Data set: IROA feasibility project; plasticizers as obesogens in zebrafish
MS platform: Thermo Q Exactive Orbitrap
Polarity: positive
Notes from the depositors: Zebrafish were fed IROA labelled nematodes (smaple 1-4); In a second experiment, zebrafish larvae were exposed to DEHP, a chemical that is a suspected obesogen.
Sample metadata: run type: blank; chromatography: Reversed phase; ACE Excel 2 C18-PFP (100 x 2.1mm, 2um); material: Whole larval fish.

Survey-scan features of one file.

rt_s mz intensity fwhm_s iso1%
39 703.364 2.8e5 1 -
39 669.368 2.4e5 1 48
39 635.379 2.2e5 1 -
39 737.361 1.9e5 1 -
39 771.348 1.9e5 1 -
39 839.338 1.7e5 1 155
39 601.382 1.7e5 1 37
39 907.327 1.6e5 1 -
39 121.037 1.2e5 4 -
39 254.946 1.2e5 2 -
39 952.148 1.2e5 1 -
39 941.317 1.1e5 1 -
39 665.858 1.0e5 2 -
39 567.390 8.6e4 1 -
39 110.021 8.6e4 4 -
39 96.042 6.4e4 3 -
39 436.869 6.0e4 1 -
39 272.957 6.0e4 1 -
39 908.831 5.8e4 1 -
39 126.027 5.4e4 2 -
39 172.980 4.4e4 1 -
39 675.962 4.1e4 2 -
39 873.331 1.9e5 1 -
39 532.893 1.3e5 1 -
39 240.967 5.5e4 2 -
39 698.847 2.0e5 1 -
39 561.875 1.6e5 1 -
39 193.131 1.3e5 4 -
39 125.032 7.6e4 5 -
39 676.771 1.5e5 1 -
39 78.032 7.5e4 4 -
40 105.042 3.3e5 4 -
40 540.797 2.9e5 1 -
40 414.849 2.7e5 1 -
40 724.699 2.6e5 1 -
40 666.740 2.6e5 1 -
40 730.732 2.4e5 1 -
40 608.779 1.8e5 1 -
40 482.837 1.7e5 1 -
40 220.924 1.4e5 1 -
40 413.264 8.7e4 4 -
40 278.893 8.4e4 1 -
40 219.005 5.7e4 2 -
40 652.720 3.4e5 1 -
40 702.650 3.3e5 1 -
40 598.754 3.1e5 1 -
40 772.630 2.6e5 1 -
40 782.657 2.3e5 1 -
40 710.679 1.9e5 1 -
40 716.668 1.6e5 1 -
40 778.662 1.5e5 1 -
40 616.707 1.5e5 1 -
40 896.578 1.3e5 1 -
40 111.016 7.6e4 3 -
40 406.818 7.1e4 1 -
40 552.735 6.5e4 1 -
40 760.603 3.2e5 1 -
40 396.789 3.0e5 2 -
40 770.628 2.9e5 1 -
40 580.690 2.8e5 1 -
40 762.605 2.7e5 1 -
40 820.563 2.6e5 1 -
40 706.639 2.3e5 1 -
40 642.691 2.1e5 1 -
40 522.732 2.1e5 1 -
40 830.587 2.0e5 1 -
40 888.547 2.0e5 1 -
40 822.556 1.9e5 1 -
40 464.776 1.9e5 1 -
40 898.579 1.8e5 1 -
40 177.061 1.6e5 1 -
40 828.591 1.6e5 1 -
40 774.628 1.6e5 1 -
40 832.586 1.4e5 1 -
40 703.642 1.4e5 1 -
40 700.647 1.3e5 1 -
40 612.687 1.3e5 1 -
40 948.499 9.5e4 1 -
40 699.627 8.7e4 1 -
40 208.084 2.8e5 1 -
40 638.649 2.6e5 2 -
40 696.609 2.1e5 1 -
40 818.564 1.7e5 1 -
40 878.521 1.4e5 1 -
40 880.513 1.3e5 1 -
40 693.612 1.3e5 1 -
40 338.829 1.1e5 2 -
40 936.475 9.7e4 1 -
40 996.424 8.3e4 1 -
40 605.677 8.3e4 1 -
40 938.474 7.3e4 1 -
40 456.744 6.2e4 1 -
40 728.608 5.9e4 1 -
40 810.530 3.2e5 1 22
40 270.844 2.9e5 2 -
40 750.578 2.5e5 1 -
40 808.537 1.7e5 1 -
40 572.658 1.5e5 1 -
40 926.447 1.3e5 1 -
40 872.487 1.2e5 1 -
